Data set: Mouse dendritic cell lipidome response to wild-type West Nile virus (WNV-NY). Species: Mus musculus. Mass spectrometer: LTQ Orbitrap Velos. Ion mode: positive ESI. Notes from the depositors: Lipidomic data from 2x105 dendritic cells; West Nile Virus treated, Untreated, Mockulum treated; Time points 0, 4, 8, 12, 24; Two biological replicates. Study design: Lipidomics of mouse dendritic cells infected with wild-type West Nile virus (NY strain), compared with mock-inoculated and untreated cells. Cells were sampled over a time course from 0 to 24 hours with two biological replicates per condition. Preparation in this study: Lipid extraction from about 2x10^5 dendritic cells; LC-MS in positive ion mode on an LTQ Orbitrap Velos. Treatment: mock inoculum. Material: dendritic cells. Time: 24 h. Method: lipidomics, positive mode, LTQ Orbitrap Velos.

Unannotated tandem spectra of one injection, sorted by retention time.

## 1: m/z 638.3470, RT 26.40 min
337.0270 ... 42, 338.0325 ... 23,
393.0904 ... 86, 394.0945 ... 79,
525.1856 ... 73, 526.1890 ... 271,
581.2496 ... 159, 582.2524 ... 999

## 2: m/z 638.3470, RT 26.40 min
526.2939 ... 27, 581.2687 ... 147,
582.2776 ... 999, 583.2224 ... 41,
621.3328 ... 136

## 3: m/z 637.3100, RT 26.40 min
147.1186 ... 34, 239.0493 ... 25,
337.0271 ... 137, 393.0907 ... 281,
469.1226 ... 61, 525.1859 ... 431,
581.2495 ... 999, 637.3124 ... 115

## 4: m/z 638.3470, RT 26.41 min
526.2231 ... 33, 581.3121 ... 194,
582.2907 ... 999, 583.3159 ... 55,
621.3730 ... 137

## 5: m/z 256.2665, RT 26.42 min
158.1583 ... 36, 172.1730 ... 51,
181.2132 ... 61, 181.8687 ... 34,
183.0720 ... 36, 184.0629 ... 49,
185.1787 ... 32, 196.2130 ... 39,
199.2342 ... 28, 200.2474 ... 54,
201.2097 ... 284, 202.1717 ... 180,
214.0900 ... 40, 220.1555 ... 183,
221.1494 ... 98, 228.0957 ... 40,
238.2774 ... 999, 239.2242 ... 203

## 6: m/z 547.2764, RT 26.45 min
166.1989 ... 72, 241.2061 ... 81,
251.2541 ... 59, 255.2323 ... 73,
311.3708 ... 347, 312.1574 ... 66,
346.2149 ... 64, 385.3518 ... 69,
470.4913 ... 117, 480.4440 ... 66,
488.5348 ... 122, 490.2054 ... 74,
491.2636 ... 999, 501.4969 ... 84,
511.4655 ... 165, 529.5991 ... 827,
530.4923 ... 424, 538.3202 ... 85

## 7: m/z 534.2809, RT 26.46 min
213.1676 ... 21, 271.2080 ... 75,
279.1175 ... 145, 321.0341 ... 60,
335.1808 ... 231, 375.1741 ... 60,
376.1788 ... 94, 377.0958 ... 319,
377.1827 ... 71, 432.2440 ... 122,
433.1588 ... 999, 433.2466 ... 101,
488.3058 ... 50, 489.3072 ... 38

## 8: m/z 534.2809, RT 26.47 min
433.1602 ... 999, 434.0200 ... 45,
478.2135 ... 400, 488.4689 ... 115,
489.3001 ... 136

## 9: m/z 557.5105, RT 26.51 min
243.2663 ... 80, 261.2403 ... 115,
278.1955 ... 585, 283.2395 ... 120,
284.2220 ... 70, 327.3458 ... 57,
445.3019 ... 77, 493.1214 ... 67,
494.5408 ... 87, 497.3881 ... 92,
501.3261 ... 375, 521.4667 ... 65,
522.5348 ... 279, 523.5305 ... 128,
525.3193 ... 60, 539.5275 ... 281,
540.5328 ... 999, 548.9100 ... 130

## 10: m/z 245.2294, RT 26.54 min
107.0804 ... 80, 109.1436 ... 104,
119.0514 ... 135, 121.0574 ... 312,
123.0803 ... 158, 133.0523 ... 515,
135.1048 ... 271, 137.0765 ... 106,
147.0669 ... 594, 149.0846 ... 529,
151.0958 ... 90, 161.0523 ... 984,
163.0833 ... 651, 175.0834 ... 999,
177.1548 ... 93, 189.1084 ... 703,
203.1363 ... 321, 217.1595 ... 300

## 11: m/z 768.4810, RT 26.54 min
432.4512 ... 208, 433.2992 ... 540,
487.3309 ... 188, 488.3517 ... 705,
489.3192 ... 482, 493.3259 ... 125,
495.5439 ... 579, 509.5618 ... 315,
523.5266 ... 592, 583.3729 ... 393,
627.5934 ... 241, 639.4370 ... 999,
640.5355 ... 124, 663.5953 ... 113,
696.4761 ... 318, 712.5116 ... 532,
750.5609 ... 137, 751.5781 ... 215

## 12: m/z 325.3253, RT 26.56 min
95.0553 ... 61, 123.1250 ... 83,
125.0411 ... 48, 149.0865 ... 42,
163.1043 ... 46, 179.0748 ... 61,
193.1445 ... 74, 197.1482 ... 70,
209.2364 ... 49, 211.1978 ... 57,
248.9084 ... 62, 253.2944 ... 237,
279.2938 ... 120, 280.2210 ... 453,
289.2305 ... 146, 293.1409 ... 74,
307.2911 ... 999, 308.1114 ... 42

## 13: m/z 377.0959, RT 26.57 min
215.1133 ... 50, 223.0228 ... 81,
247.1586 ... 42, 279.0914 ... 312,
320.2469 ... 30, 321.0327 ... 999,
359.2589 ... 30

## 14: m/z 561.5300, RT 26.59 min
162.0516 ... 31, 198.2044 ... 29,
246.1410 ... 86, 263.2740 ... 73,
265.3081 ... 115, 280.2239 ... 680,
281.1933 ... 999, 282.2054 ... 873,
283.1661 ... 35, 292.1957 ... 36,
320.1239 ... 27, 366.2785 ... 33,
392.9334 ... 32, 412.0869 ... 31,
473.3539 ... 37, 505.1741 ... 55,
543.4586 ... 204, 544.2635 ... 73

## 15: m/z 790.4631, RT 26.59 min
302.2047 ... 999, 455.0975 ... 112,
510.2862 ... 24, 511.2048 ... 255

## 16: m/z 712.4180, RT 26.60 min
245.2397 ... 54, 263.2910 ... 98,
280.3333 ... 291, 283.2867 ... 40,
433.1943 ... 999, 434.0272 ... 66,
435.2225 ... 30, 467.4568 ... 32,
694.4008 ... 106, 695.4240 ... 982,
696.0684 ... 21, 703.8181 ... 56

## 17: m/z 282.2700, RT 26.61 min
171.2221 ... 26, 246.2757 ... 36,
247.2484 ... 389, 264.2744 ... 100,
265.2633 ... 999

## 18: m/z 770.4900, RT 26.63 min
283.2703 ... 391, 338.2534 ... 170,
413.7734 ... 173, 490.2557 ... 277,
491.3132 ... 202, 496.4607 ... 211,
515.4973 ... 168, 525.5128 ... 181,
564.3433 ... 172, 580.4056 ... 453,
629.6279 ... 617, 640.4706 ... 227,
641.3805 ... 286, 713.6271 ... 380,
714.3890 ... 999, 733.7637 ... 195,
752.3971 ... 263, 753.5234 ... 177

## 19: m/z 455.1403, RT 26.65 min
184.9676 ... 213, 199.1728 ... 266,
227.1582 ... 105, 248.9822 ... 165,
281.1481 ... 166, 292.3054 ... 128,
311.2968 ... 205, 315.2091 ... 119,
316.1762 ... 99, 365.3622 ... 103,
375.2510 ... 999, 391.1935 ... 350,
399.1569 ... 487, 417.1241 ... 138,
419.4025 ... 237, 436.4447 ... 116,
437.3896 ... 621, 438.3577 ... 191

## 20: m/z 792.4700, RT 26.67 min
302.2244 ... 934, 303.1917 ... 999,
304.2129 ... 502, 455.1671 ... 108,
456.2205 ... 187, 493.4597 ... 85,
495.5893 ... 94, 511.2283 ... 165,
512.2161 ... 322, 513.2269 ... 408,
519.5696 ... 109, 521.4888 ... 954,
535.5647 ... 144, 547.5570 ... 100,
549.5919 ... 326, 651.6328 ... 173,
774.4796 ... 77, 775.8066 ... 79

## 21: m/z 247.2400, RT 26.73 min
121.1301 ... 204, 134.1275 ... 509,
135.0650 ... 347, 147.1092 ... 229,
148.1682 ... 490, 149.1364 ... 277,
150.1634 ... 248, 161.1944 ... 405,
162.1960 ... 999, 163.1664 ... 505,
164.1768 ... 426, 165.1868 ... 202,
176.1700 ... 971, 177.1572 ... 479,
190.1198 ... 797, 191.1656 ... 528,
204.2371 ... 266, 219.2575 ... 238

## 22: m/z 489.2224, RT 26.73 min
117.0119 ... 23, 129.9464 ... 12,
132.8875 ... 10, 147.0221 ... 49,
165.0325 ... 27, 259.8553 ... 11,
301.0640 ... 14, 310.0572 ... 10,
321.0320 ... 211, 362.8698 ... 12,
377.0956 ... 458, 433.1587 ... 361,
489.2217 ... 999

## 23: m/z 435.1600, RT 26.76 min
215.1689 ... 56, 216.1307 ... 97,
217.1353 ... 28, 223.0317 ... 66,
224.0165 ... 77, 225.0707 ... 28,
244.9240 ... 141, 245.9655 ... 65,
246.9666 ... 42, 279.0712 ... 128,
280.0966 ... 318, 281.1071 ... 94,
321.0371 ... 212, 322.0111 ... 281,
323.0159 ... 133, 377.0927 ... 245,
378.0935 ... 999, 379.0901 ... 441

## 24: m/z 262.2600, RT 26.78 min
109.1035 ... 148, 123.1657 ... 76,
127.1112 ... 29, 135.1250 ... 73,
137.1225 ... 75, 147.0804 ... 32,
149.1012 ... 119, 151.1210 ... 174,
155.1658 ... 34, 161.1477 ... 67,
163.0929 ... 75, 166.1822 ... 41,
175.1667 ... 114, 189.1877 ... 33,
195.2086 ... 41, 219.2121 ... 40,
221.2384 ... 74, 245.2037 ... 999

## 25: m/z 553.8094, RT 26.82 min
201.0560 ... 71, 247.0047 ... 58,
297.1889 ... 54, 309.2929 ... 104,
338.2013 ... 140, 339.3922 ... 87,
357.7557 ... 52, 409.3791 ... 333,
421.4693 ... 69, 424.0182 ... 91,
481.4548 ... 163, 498.1993 ... 102,
525.4811 ... 67, 534.0068 ... 69,
535.4376 ... 999, 536.3111 ... 335,
537.3413 ... 69, 542.4451 ... 86

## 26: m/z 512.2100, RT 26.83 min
455.1400 ... 328, 456.1443 ... 999,
512.2072 ... 891

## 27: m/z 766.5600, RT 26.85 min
319.1125 ... 28, 375.1762 ... 999,
431.2394 ... 888, 487.3019 ... 305,
495.4470 ... 37, 521.4646 ... 42,
766.5646 ... 27

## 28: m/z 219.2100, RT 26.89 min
81.0647 ... 132, 93.0980 ... 338,
95.0926 ... 146, 107.1029 ... 740,
109.1473 ... 170, 121.1074 ... 866,
123.0676 ... 209, 133.1045 ... 41,
134.1055 ... 58, 135.0914 ... 999,
137.1110 ... 240, 149.1382 ... 958,
162.2102 ... 30, 163.1422 ... 757,
177.1548 ... 352, 191.2107 ... 109

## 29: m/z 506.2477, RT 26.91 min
366.2293 ... 23, 433.2793 ... 35,
488.2870 ... 121, 489.2703 ... 999

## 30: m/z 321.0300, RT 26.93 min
83.1081 ... 65, 128.9318 ... 20,
141.0200 ... 38, 146.9690 ... 999,
159.0127 ... 24, 161.1432 ... 21,
164.9878 ... 115, 174.9548 ... 162,
210.9830 ... 22, 223.0101 ... 516,
226.9518 ... 27, 237.0656 ... 24,
239.0615 ... 111, 241.0059 ... 569,
254.9670 ... 192, 265.0157 ... 23,
303.1104 ... 84, 312.2462 ... 35

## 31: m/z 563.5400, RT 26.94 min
281.3472 ... 171, 282.1816 ... 150,
283.2914 ... 343, 313.2650 ... 162,
327.3209 ... 146, 375.1310 ... 116,
424.2993 ... 259, 433.2532 ... 117,
434.2907 ... 160, 451.1696 ... 156,
491.4673 ... 218, 503.6755 ... 128,
507.2750 ... 291, 509.0991 ... 140,
527.3258 ... 999, 545.4564 ... 895,
546.2158 ... 173, 554.9203 ... 230

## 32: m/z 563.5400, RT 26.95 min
265.2135 ... 106, 280.3114 ... 92,
281.3396 ... 200, 282.2959 ... 146,
283.1428 ... 131, 284.1920 ... 160,
307.2026 ... 74, 423.4229 ... 148,
424.3415 ... 194, 491.4990 ... 80,
503.4818 ... 151, 507.1723 ... 246,
527.3295 ... 999, 528.4227 ... 149,
531.3778 ... 74, 545.3964 ... 565,
546.4888 ... 188, 552.1136 ... 128

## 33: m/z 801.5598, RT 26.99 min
203.0604 ... 85, 219.0943 ... 999,
522.2867 ... 27, 560.1205 ... 40,
728.4299 ... 101, 783.8988 ... 76,
784.6002 ... 221

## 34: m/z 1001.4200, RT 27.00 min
455.2414 ... 128, 456.1421 ... 124,
457.2131 ... 67, 511.2509 ... 689,
512.2397 ... 999, 513.2102 ... 746,
722.3336 ... 30, 945.4788 ... 32

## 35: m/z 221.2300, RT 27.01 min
81.1028 ... 220, 95.1065 ... 454,
97.1029 ... 45, 107.1132 ... 52,
109.0733 ... 540, 121.0943 ... 155,
123.1066 ... 411, 133.1029 ... 33,
135.1121 ... 58, 137.1731 ... 317,
147.0696 ... 84, 149.1001 ... 34,
151.1223 ... 243, 161.1074 ... 46,
163.1604 ... 40, 179.1709 ... 69,
203.1525 ... 999, 203.9177 ... 36

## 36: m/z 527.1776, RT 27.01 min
116.9043 ... 50, 133.0873 ... 71,
160.8715 ... 50, 191.1447 ... 104,
199.1357 ... 160, 209.0797 ... 49,
239.0507 ... 146, 240.0499 ... 104,
262.8419 ... 53, 265.9725 ... 145,
283.2644 ... 158, 333.1897 ... 134,
444.2769 ... 52, 463.1530 ... 53,
470.1271 ... 275, 471.1360 ... 227,
509.2088 ... 155, 527.1756 ... 999

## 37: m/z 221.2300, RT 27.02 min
95.1193 ... 409, 109.0909 ... 444,
111.1406 ... 55, 121.0880 ... 113,
123.1354 ... 343, 125.0732 ... 48,
133.0915 ... 28, 135.1110 ... 40,
137.1148 ... 291, 147.0978 ... 47,
149.1278 ... 26, 151.1585 ... 237,
165.1835 ... 186, 175.2090 ... 33,
177.1686 ... 26, 179.1843 ... 46,
203.1548 ... 999, 203.9384 ... 25

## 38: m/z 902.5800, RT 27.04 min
414.3357 ... 40, 466.2526 ... 35,
511.5439 ... 42, 585.0073 ... 37,
601.7228 ... 47, 602.7601 ... 84,
603.6760 ... 999, 611.9880 ... 50,
623.1520 ... 120, 651.2737 ... 48,
697.3229 ... 34, 790.4552 ... 37,
847.3872 ... 48, 864.4923 ... 89,
866.9728 ... 70, 867.8131 ... 87,
884.4918 ... 92, 885.7711 ... 269

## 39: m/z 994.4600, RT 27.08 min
333.3742 ... 307, 635.8829 ... 181,
713.3993 ... 327, 714.2106 ... 443,
715.1714 ... 541, 733.3199 ... 208,
775.2848 ... 271, 817.6600 ... 287,
881.8505 ... 305, 889.3031 ... 745,
900.2479 ... 306, 919.2258 ... 205,
920.5122 ... 187, 938.7400 ... 373,
950.6277 ... 217, 976.6835 ... 535,
977.9642 ... 254, 994.4473 ... 999

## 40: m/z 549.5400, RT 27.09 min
183.9725 ... 100, 219.1664 ... 46,
237.2387 ... 92, 251.2451 ... 52,
255.2856 ... 72, 270.0603 ... 50,
285.2520 ... 80, 313.3201 ... 319,
409.6930 ... 51, 433.2298 ... 109,
434.1325 ... 175, 477.4645 ... 53,
489.2327 ... 65, 493.2779 ... 88,
513.2715 ... 53, 517.1826 ... 62,
531.4019 ... 999, 532.3236 ... 87

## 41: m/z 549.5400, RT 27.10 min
184.0476 ... 102, 237.2894 ... 92,
265.2426 ... 52, 270.3361 ... 60,
283.2714 ... 52, 313.3760 ... 442,
409.9205 ... 132, 433.2485 ... 62,
434.2674 ... 93, 487.5245 ... 52,
489.5034 ... 46, 493.3295 ... 79,
503.2899 ... 57, 504.8364 ... 49,
517.5435 ... 60, 531.4901 ... 999,
532.5445 ... 96, 540.9794 ... 46

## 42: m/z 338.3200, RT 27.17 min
212.0189 ... 389, 226.0731 ... 421,
227.1302 ... 117, 235.0008 ... 172,
240.0993 ... 360, 251.1367 ... 118,
254.2049 ... 292, 265.3158 ... 109,
268.0918 ... 209, 282.1965 ... 301,
293.2730 ... 181, 296.1800 ... 174,
303.3344 ... 450, 308.3571 ... 151,
310.1830 ... 124, 318.2573 ... 263,
320.1850 ... 798, 321.2607 ... 999

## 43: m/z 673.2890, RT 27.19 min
147.1186 ... 34, 175.0175 ... 27,
198.9945 ... 261, 239.0496 ... 72,
275.0267 ... 84, 331.0901 ... 567,
349.1009 ... 55, 387.1534 ... 269,
449.0368 ... 66, 505.1001 ... 471,
561.1635 ... 999, 617.2272 ... 278,
673.2899 ... 24

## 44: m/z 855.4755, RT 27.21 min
107.0506 ... 171, 163.1135 ... 413,
184.0758 ... 21, 219.1764 ... 150,
273.0917 ... 999, 402.1107 ... 132,
452.0901 ... 54, 508.1537 ... 931,
614.1964 ... 340

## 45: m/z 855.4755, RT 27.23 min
614.1837 ... 168, 669.5521 ... 61,
670.2753 ... 631, 726.2975 ... 999,
782.3799 ... 21

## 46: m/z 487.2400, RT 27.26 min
217.0715 ... 50, 235.0572 ... 573,
281.0331 ... 999, 281.8540 ... 26,
375.1650 ... 22, 431.1898 ... 216

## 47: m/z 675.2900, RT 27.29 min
200.9912 ... 47, 283.2661 ... 30,
333.0865 ... 132, 388.1562 ... 24,
389.1503 ... 202, 507.0970 ... 206,
562.1655 ... 86, 563.1607 ... 999,
618.2318 ... 43, 619.2247 ... 905,
675.2874 ... 229

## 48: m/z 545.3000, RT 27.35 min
94.9994 ... 66, 115.8398 ... 53,
134.8347 ... 53, 217.1013 ... 78,
235.1122 ... 228, 281.0734 ... 207,
477.3141 ... 63, 487.2429 ... 999,
489.2257 ... 112

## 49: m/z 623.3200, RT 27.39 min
242.2361 ... 69, 271.2367 ... 65,
272.2555 ... 84, 273.2075 ... 67,
335.1720 ... 74, 336.1618 ... 108,
337.1658 ... 94, 361.1507 ... 77,
417.1453 ... 576, 433.1978 ... 243,
434.1825 ... 389, 435.2026 ... 124,
509.2444 ... 63, 510.2518 ... 205,
511.2226 ... 359, 566.3284 ... 346,
567.2812 ... 999, 614.9949 ... 96

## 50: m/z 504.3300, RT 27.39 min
108.0458 ... 444, 116.1386 ... 51,
208.0151 ... 299, 217.1020 ... 76,
218.1048 ... 56, 275.0264 ... 954,
311.7903 ... 53, 331.0901 ... 636,
358.4238 ... 55, 375.1766 ... 732,
413.1046 ... 50, 428.1402 ... 51,
431.2393 ... 999, 445.2714 ... 68,
448.1794 ... 121, 449.0367 ... 517,
461.2680 ... 170, 487.3021 ... 529

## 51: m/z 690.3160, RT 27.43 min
283.2566 ... 495, 316.3736 ... 154,
408.7742 ... 152, 411.2289 ... 543,
474.9109 ... 160, 491.3055 ... 279,
516.4902 ... 167, 549.5137 ... 217,
556.0421 ... 190, 568.5118 ... 175,
605.4692 ... 272, 627.5829 ... 201,
632.2460 ... 356, 634.3502 ... 999,
654.7657 ... 280, 672.4072 ... 534,
673.3768 ... 470, 681.7586 ... 903

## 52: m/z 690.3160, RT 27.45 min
283.1989 ... 359, 284.2053 ... 207,
311.2449 ... 233, 411.1705 ... 600,
503.5122 ... 155, 543.3564 ... 242,
569.2154 ... 468, 630.4941 ... 264,
631.4955 ... 642, 634.3021 ... 999,
635.2797 ... 161, 646.4063 ... 263,
655.5637 ... 176, 659.5717 ... 181,
662.3656 ... 245, 672.3383 ... 784,
673.2797 ... 438, 681.8013 ... 567

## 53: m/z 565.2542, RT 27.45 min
120.9835 ... 351, 159.0823 ... 259,
179.0498 ... 297, 215.1451 ... 580,
219.1768 ... 360, 220.1796 ... 260,
223.0543 ... 916, 243.1773 ... 111,
271.2086 ... 795, 279.1172 ... 827,
282.2823 ... 327, 310.3141 ... 378,
327.3390 ... 110, 335.1806 ... 319,
377.0944 ... 476, 453.1273 ... 559,
509.1899 ... 983, 565.2505 ... 999

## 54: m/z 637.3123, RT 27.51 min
337.0269 ... 52, 393.0907 ... 149,
469.1225 ... 35, 525.1859 ... 331,
581.2496 ... 999, 637.3125 ... 181

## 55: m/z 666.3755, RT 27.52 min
215.1454 ... 27, 223.0540 ... 32,
271.2084 ... 66, 279.1173 ... 92,
335.1805 ... 115, 433.1583 ... 48,
453.1275 ... 70, 509.1905 ... 378,
565.2542 ... 155, 621.3168 ... 999

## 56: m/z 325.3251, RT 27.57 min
137.0776 ... 188, 143.0428 ... 129,
157.1185 ... 90, 163.0077 ... 95,
165.1079 ... 110, 175.1902 ... 67,
179.1754 ... 69, 184.1639 ... 67,
191.2094 ... 84, 217.1517 ... 94,
223.1021 ... 108, 253.2272 ... 328,
269.3117 ... 225, 280.3425 ... 562,
282.3116 ... 77, 294.3652 ... 75,
296.1557 ... 85, 307.3028 ... 999

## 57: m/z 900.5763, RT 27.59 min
213.1521 ... 151, 311.3552 ... 336,
335.3865 ... 187, 387.7913 ... 262,
410.9157 ... 162, 601.6511 ... 422,
616.6051 ... 163, 620.2745 ... 256,
621.3907 ... 999, 622.3181 ... 203,
803.0759 ... 144, 816.0955 ... 288,
840.5255 ... 184, 843.5933 ... 231,
844.6918 ... 223, 870.6300 ... 183,
882.9655 ... 460, 883.8192 ... 358

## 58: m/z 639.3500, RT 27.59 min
331.1342 ... 36, 337.0288 ... 22,
338.0303 ... 21, 387.1971 ... 32,
393.0900 ... 38, 394.0936 ... 84,
395.0954 ... 57, 433.1591 ... 52,
526.1892 ... 91, 527.1920 ... 245,
582.2518 ... 208, 583.2548 ... 999

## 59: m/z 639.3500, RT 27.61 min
433.2441 ... 41, 527.3361 ... 32,
582.3143 ... 215, 583.2928 ... 999,
584.3500 ... 27, 621.3622 ... 23,
622.3619 ... 100

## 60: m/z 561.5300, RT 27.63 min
263.2767 ... 88, 280.2353 ... 462,
281.2825 ... 999, 282.2578 ... 462,
319.3648 ... 99, 331.0923 ... 189,
333.2954 ... 143, 355.1817 ... 84,
367.4344 ... 84, 448.9493 ... 82,
451.2045 ... 181, 503.3934 ... 210,
505.1278 ... 727, 506.1917 ... 89,
526.5000 ... 156, 543.4209 ... 543,
544.6062 ... 806, 545.2896 ... 83

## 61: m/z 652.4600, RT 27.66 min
183.9887 ... 999, 283.2191 ... 181,
621.2692 ... 24, 634.3672 ... 35,
635.3329 ... 39, 643.8748 ... 54

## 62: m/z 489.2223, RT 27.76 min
117.0111 ... 76, 125.0373 ... 19,
147.0219 ... 73, 165.0321 ... 56,
189.1063 ... 24, 214.1826 ... 44,
217.1009 ... 28, 235.1115 ... 55,
236.1136 ... 45, 281.0745 ... 32,
282.0783 ... 60, 283.0902 ... 129,
297.1283 ... 33, 321.0319 ... 341,
377.0954 ... 799, 433.1585 ... 596,
489.2198 ... 999

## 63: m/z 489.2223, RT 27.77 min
283.1123 ... 56, 377.1169 ... 612,
432.2881 ... 52, 433.2017 ... 999,
471.4073 ... 27

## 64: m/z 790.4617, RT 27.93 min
302.2049 ... 472, 343.1635 ... 52,
455.1227 ... 55, 471.3005 ... 48,
511.2090 ... 999, 519.5894 ... 231,
533.4714 ... 65, 547.5575 ... 212,
572.3487 ... 47, 605.6721 ... 62,
639.5310 ... 46, 649.6970 ... 75,
680.5656 ... 71, 705.2822 ... 39,
706.3704 ... 43, 731.2493 ... 41,
772.7333 ... 105, 773.7036 ... 99

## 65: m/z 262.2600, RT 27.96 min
95.1165 ... 67, 107.0694 ... 37,
127.1293 ... 33, 133.0271 ... 25,
135.1373 ... 69, 141.0567 ... 37,
147.1661 ... 58, 149.1783 ... 99,
151.1700 ... 105, 165.1580 ... 107,
175.1341 ... 104, 177.2003 ... 56,
179.2079 ... 75, 181.1984 ... 35,
207.2197 ... 28, 245.2395 ... 999

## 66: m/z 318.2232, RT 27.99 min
161.1355 ... 119, 175.1287 ... 62,
177.1119 ... 82, 206.9072 ... 80,
209.1366 ... 72, 217.2573 ... 128,
220.1773 ... 70, 221.1272 ... 85,
241.0895 ... 68, 248.2470 ... 81,
263.1683 ... 63, 272.2910 ... 88,
273.3225 ... 98, 276.2183 ... 112,
283.3013 ... 260, 290.0758 ... 75,
300.3177 ... 324, 301.2682 ... 999

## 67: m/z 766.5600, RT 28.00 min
155.0791 ... 26, 184.0752 ... 66,
280.2662 ... 34, 375.1760 ... 999,
420.3844 ... 21, 431.2389 ... 795,
435.8312 ... 23, 487.3026 ... 260,
488.6970 ... 22, 493.4316 ... 36,
495.4501 ... 56, 521.4638 ... 75,
523.4761 ... 42, 580.7397 ... 25,
714.7257 ... 23, 722.3185 ... 24,
738.6247 ... 26, 766.5504 ... 107

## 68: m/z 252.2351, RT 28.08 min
55.0420 ... 87, 81.1015 ... 82,
107.1313 ... 79, 111.1007 ... 210,
132.0993 ... 142, 149.0380 ... 64,
150.1185 ... 125, 153.1953 ... 105,
164.2130 ... 294, 168.1919 ... 78,
184.1565 ... 428, 193.1056 ... 100,
195.9819 ... 221, 210.1942 ... 86,
223.8646 ... 117, 234.2254 ... 999,
243.1420 ... 300

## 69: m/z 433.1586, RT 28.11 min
215.1121 ... 57, 223.0306 ... 34,
244.9440 ... 75, 271.2407 ... 29,
279.0588 ... 150, 320.9664 ... 217,
322.9892 ... 29, 335.1124 ... 182,
377.0611 ... 999, 378.0619 ... 21,
415.2774 ... 48, 416.2670 ... 27

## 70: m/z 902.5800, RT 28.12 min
313.3420 ... 89, 573.4438 ... 86,
584.3122 ... 117, 601.5607 ... 93,
603.4459 ... 999, 604.1307 ... 84,
611.2247 ... 94, 621.6077 ... 89,
622.5428 ... 259, 644.5432 ... 86,
646.5535 ... 86, 683.7968 ... 73,
797.3721 ... 77, 817.4651 ... 126,
866.6282 ... 98, 867.5817 ... 176,
884.4210 ... 190, 885.7140 ... 532

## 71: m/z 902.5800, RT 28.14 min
311.3191 ... 92, 381.3074 ... 68,
599.6179 ... 52, 603.5925 ... 999,
613.4990 ... 60, 621.3912 ... 57,
622.5596 ... 139, 623.4286 ... 190,
645.3524 ... 80, 648.8041 ... 70,
652.0802 ... 66, 695.3796 ... 50,
828.6130 ... 110, 870.5109 ... 83,
871.3053 ... 90, 885.0994 ... 360,
885.8361 ... 99, 894.0648 ... 215

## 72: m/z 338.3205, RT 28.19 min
114.1030 ... 107, 170.2072 ... 96,
171.9531 ... 111, 212.1068 ... 170,
226.0816 ... 245, 240.1946 ... 311,
242.0074 ... 168, 251.0310 ... 97,
254.2294 ... 159, 267.1868 ... 518,
268.2229 ... 168, 293.7714 ... 112,
296.2966 ... 162, 303.3211 ... 205,
318.3031 ... 112, 320.2722 ... 752,
321.2593 ... 999, 328.8545 ... 140

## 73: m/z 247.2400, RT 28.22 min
99.9072 ... 6, 119.1294 ... 7,
125.0101 ... 6, 148.1223 ... 9,
160.9383 ... 5, 162.1380 ... 14,
176.1510 ... 7, 177.1568 ... 10,
180.0734 ... 6, 190.1693 ... 7,
240.9349 ... 7, 247.2361 ... 999

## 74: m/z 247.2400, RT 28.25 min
122.0396 ... 197, 134.0951 ... 184,
148.0365 ... 545, 149.1290 ... 297,
150.1319 ... 254, 161.1372 ... 284,
162.1168 ... 871, 163.1914 ... 551,
164.1150 ... 481, 165.0874 ... 180,
175.1247 ... 245, 176.1030 ... 999,
177.1597 ... 349, 190.1549 ... 819,
191.1592 ... 355, 204.2133 ... 297,
205.2195 ... 247, 218.2346 ... 280
